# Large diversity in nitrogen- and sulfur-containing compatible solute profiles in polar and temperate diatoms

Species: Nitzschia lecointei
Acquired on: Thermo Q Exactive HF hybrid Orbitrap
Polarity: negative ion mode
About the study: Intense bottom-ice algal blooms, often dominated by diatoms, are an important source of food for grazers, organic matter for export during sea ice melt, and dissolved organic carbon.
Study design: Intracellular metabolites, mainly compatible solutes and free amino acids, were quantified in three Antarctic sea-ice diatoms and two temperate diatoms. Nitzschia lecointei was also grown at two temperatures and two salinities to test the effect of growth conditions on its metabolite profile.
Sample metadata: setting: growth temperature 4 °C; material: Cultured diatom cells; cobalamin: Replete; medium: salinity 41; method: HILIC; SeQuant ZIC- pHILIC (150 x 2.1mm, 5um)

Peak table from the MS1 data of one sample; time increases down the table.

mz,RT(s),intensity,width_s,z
88.039,757,1.1e5,9,-
94.029,757,1.1e5,6,-
171.067,758,5.7e5,5,-
146.071,758,2.6e5,10,-
216.089,758,2.1e5,6,-
172.062,758,1.9e5,32,-
133.040,758,1.6e5,15,-
210.078,758,1.6e5,5,-
135.055,758,1.3e5,24,-
283.061,758,1.2e5,8,-
100.039,758,1.1e5,12,-
116.934,758,1.0e5,8,-
61.004,760,3.6e5,11,-
132.983,760,3.0e5,47,-
227.427,760,2.1e5,28,-
172.976,760,1.7e5,28,-
143.107,761,1.5e5,46,-
146.024,761,1.2e5,5,-
134.981,761,1.0e5,14,-
61.027,762,3.3e5,18,-
148.961,764,1.8e5,55,-
133.984,764,1.1e5,7,-
333.060,765,4.2e5,9,-
75.993,765,2.0e5,107,-
78.918,765,1.0e5,11,-
61.005,765,2.6e5,33,-
194.905,765,2.0e5,36,-
238.949,765,1.9e5,10,-
189.051,765,1.5e5,11,-
148.952,765,1.1e5,14,-
274.152,767,3.0e5,15,-
246.930,767,1.0e5,6,-
121.043,767,8.7e4,7,-
214.081,767,2.7e5,35,-
102.055,767,1.3e5,10,-
76.969,768,5.4e5,62,-
200.986,768,4.3e5,7,-
99.019,768,2.2e5,30,-
161.046,768,1.7e5,5,-
152.046,768,1.4e5,8,-
60.957,769,3.1e5,32,-
112.998,769,1.2e5,19,-
73.028,769,1.2e5,11,-
420.082,769,9.7e4,7,-
116.927,770,6.0e5,41,-
260.063,770,1.9e5,12,-
96.056,770,1.0e5,5,-
66.009,771,3.6e5,15,-
97.040,771,1.7e5,14,-
134.071,771,1.5e5,8,-
101.060,771,1.4e5,15,-
242.053,771,1.4e5,11,-
115.039,771,1.3e5,21,-
202.073,771,1.2e5,23,-
72.992,771,1.1e5,9,-
154.947,771,1.0e5,8,-
107.037,772,1.5e5,8,-
243.049,773,2.7e5,10,-
88.003,773,1.3e5,7,-
87.044,773,1.2e5,22,-
261.060,774,3.1e5,13,-
437.115,774,2.5e5,13,-
451.123,775,3.5e5,12,-
437.129,775,2.3e5,12,-
206.163,775,1.2e5,10,-
61.115,776,4.6e5,9,-
61.027,776,3.0e5,15,-
216.089,776,1.4e5,6,-
110.024,776,9.4e4,6,-
60.979,777,2.9e5,8,-
103.998,778,8.6e4,8,-
157.051,779,3.7e5,14,-
91.021,779,1.4e5,28,-
137.035,779,1.2e5,7,-
187.062,779,1.8e5,11,-
453.121,779,1.6e5,7,-
190.073,779,1.2e5,11,-
175.035,780,6.4e5,9,-
259.023,780,2.9e5,25,-
282.040,780,2.9e5,10,-
665.216,780,2.8e5,13,-
146.035,780,1.1e5,7,-
132.029,781,6.1e5,11,-
61.017,781,5.8e5,7,-
118.040,781,5.1e5,11,-
274.153,781,2.0e5,16,-
119.024,781,1.4e5,9,-
161.046,781,8.4e4,7,-
241.012,783,2.9e5,9,-
168.981,783,2.1e5,12,-
61.010,783,1.6e5,5,-
88.039,783,1.6e5,10,-
114.055,783,1.5e5,27,-
60.869,784,5.5e5,49,-
179.056,785,3.2e5,11,-
173.046,785,1.8e5,16,-
134.071,785,1.7e5,13,-
108.056,785,1.2e5,11,-
171.011,785,1.1e5,13,-
174.067,785,7.4e4,7,-
237.125,786,1.8e5,28,-
324.117,786,1.1e5,9,-
283.637,786,8.7e4,7,-
213.074,787,2.5e5,18,-
135.029,787,1.7e5,19,-
60.978,788,2.7e5,6,-
604.315,788,1.5e5,5,-
426.023,788,1.1e5,13,-
257.173,789,1.5e5,11,-
93.008,790,1.6e5,10,-
116.024,790,1.3e5,19,-
87.008,791,2.3e5,34,-
430.206,791,1.2e5,12,-
87.044,791,7.7e4,5,-
173.082,792,1.9e5,16,-
187.062,792,1.7e5,5,-
161.046,792,1.5e5,15,-
283.153,792,1.4e5,11,-
88.003,792,1.1e5,14,-
197.140,793,1.6e5,9,-
112.998,793,1.3e5,13,-
325.130,794,1.4e5,17,-
400.114,794,9.7e4,5,-
259.141,795,6.7e5,13,-
323.145,795,5.7e5,15,-
284.137,795,2.0e5,12,-
201.644,795,1.3e5,12,-
201.640,795,1.2e5,9,-
701.302,796,3.2e5,11,-
288.132,796,1.6e5,14,-
165.040,796,8.8e4,7,-
189.040,796,9.9e4,8,-
301.804,796,9.8e4,11,-
84.008,797,1.7e5,28,-
149.008,798,5.5e5,13,-
339.110,798,2.3e5,14,-
61.010,798,1.7e5,11,-
324.135,798,1.6e5,10,-
73.028,799,1.5e5,14,-
60.869,801,6.1e5,29,-
191.019,801,2.1e5,12,-
60.974,801,1.8e5,17,-
198.078,803,1.5e5,9,-
103.998,803,1.2e5,15,-
119.060,803,8.9e4,5,-
136.051,804,6.5e5,5,-
82.040,804,5.7e5,9,-
148.051,804,5.1e5,15,-
95.024,804,4.9e5,6,-
122.035,804,4.9e5,9,-
107.043,804,4.7e5,10,-
107.024,804,4.4e5,7,-
108.019,804,3.1e5,10,-
149.046,804,3.0e5,6,-
96.008,804,2.0e5,28,-
96.056,804,1.7e5,13,-
160.051,804,1.4e5,6,-
142.972,805,5.3e5,8,-
429.222,805,4.2e5,7,-
97.979,805,3.0e5,8,-
138.970,805,2.3e5,14,-
75.993,805,1.4e5,4,-
101.060,805,8.6e4,5,-
121.051,805,6.9e5,9,-
120.056,805,6.4e5,6,-
133.051,805,4.1e5,12,-
121.040,805,2.4e5,6,-
93.008,805,2.4e5,4,-
147.067,805,2.3e5,8,-
367.036,805,1.7e5,8,-
139.973,805,1.3e5,5,-
133.040,805,1.3e5,7,-
202.073,805,1.3e5,9,-
171.067,806,4.4e5,14,-
187.062,806,1.6e5,12,-
177.078,806,1.5e5,13,-
156.972,807,1.0e5,4,-
260.137,808,1.8e5,9,-
105.045,809,6.0e5,7,-
172.062,809,1.9e5,14,-
96.940,810,4.8e5,4,-
227.424,810,3.1e5,7,-
138.937,810,2.4e5,6,-
131.035,811,5.6e5,16,-
118.040,811,5.5e5,9,-
61.027,811,3.4e5,13,-
595.066,812,6.8e5,8,-
61.017,812,6.7e5,21,-
236.884,814,4.3e5,20,-
178.912,814,3.5e5,10,-
84.008,814,1.9e5,8,-
197.922,815,2.9e5,8,-
227.427,816,6.3e5,9,-
152.917,816,5.3e5,31,-
100.959,817,6.6e5,15,-
412.832,817,6.3e5,13,-
198.927,817,4.9e5,12,-
205.159,817,5.9e5,552,-
98.024,817,5.3e5,122,-
96.984,817,5.2e5,15,-
